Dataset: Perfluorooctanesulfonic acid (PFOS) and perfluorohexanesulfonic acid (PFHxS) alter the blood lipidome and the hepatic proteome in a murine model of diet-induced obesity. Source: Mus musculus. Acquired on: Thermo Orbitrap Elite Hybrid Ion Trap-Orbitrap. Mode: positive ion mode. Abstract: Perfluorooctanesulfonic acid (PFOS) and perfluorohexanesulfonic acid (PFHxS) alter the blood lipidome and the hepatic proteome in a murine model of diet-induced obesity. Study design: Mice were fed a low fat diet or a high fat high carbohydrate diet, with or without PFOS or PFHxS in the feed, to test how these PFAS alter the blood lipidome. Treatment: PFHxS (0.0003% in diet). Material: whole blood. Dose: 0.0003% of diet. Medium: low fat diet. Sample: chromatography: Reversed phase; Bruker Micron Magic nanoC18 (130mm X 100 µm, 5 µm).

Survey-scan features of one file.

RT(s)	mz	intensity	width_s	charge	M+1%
2707	639.627	2.4e4	71	-	-
2707	894.226	2.2e4	17	-	-
2707	419.995	2.2e4	17	-	-
2728	543.099	6.6e5	25	1	37
2728	521.117	2.7e5	38	1	29
2728	369.085	2.8e4	69	1	22
2728	576.158	2.4e4	25	1	46
2749	483.133	1.4e5	21	1	25
2749	857.183	2.4e4	31	-	-
2761	543.134	3.0e4	22	1	39
2784	527.158	4.5e4	25	1	28
2784	1073.305	3.3e4	54	-	-
2784	777.230	2.3e4	50	-	-
2784	414.270	2.2e4	17	-	-
2796	653.123	4.2e4	41	1	47
2796	776.230	3.3e4	54	-	-
2800	381.298	5.3e4	21	1	20
2804	367.336	4.1e4	61	-	-
2804	415.073	3.9e4	45	1	21
2829	707.168	3.5e6	41	1	64
2833	429.089	3.3e7	78	1	43
2833	445.120	7.4e6	29	1	44
2833	356.070	6.8e6	70	-	-
2833	357.068	4.0e6	70	-	-
2833	667.175	1.6e6	53	1	58
2833	359.028	1.4e6	94	1	18
2833	373.098	8.9e5	45	1	3
2833	702.213	8.4e5	70	1	56
2833	433.082	4.9e5	57	1	11
2833	374.097	9.5e4	49	1	8
2833	685.186	9.4e4	25	1	35
2833	463.130	8.7e4	25	1	23
2833	449.113	8.4e4	29	1	20
2833	362.024	3.2e4	32	-	-
2833	723.141	3.0e4	70	1	64
2853	891.231	7.3e6	65	1	55
2853	963.251	5.3e6	65	1	96
2853	929.224	2.6e6	69	1	86
2853	1037.268	1.7e6	20	1	103
2853	924.269	1.6e6	65	1	87
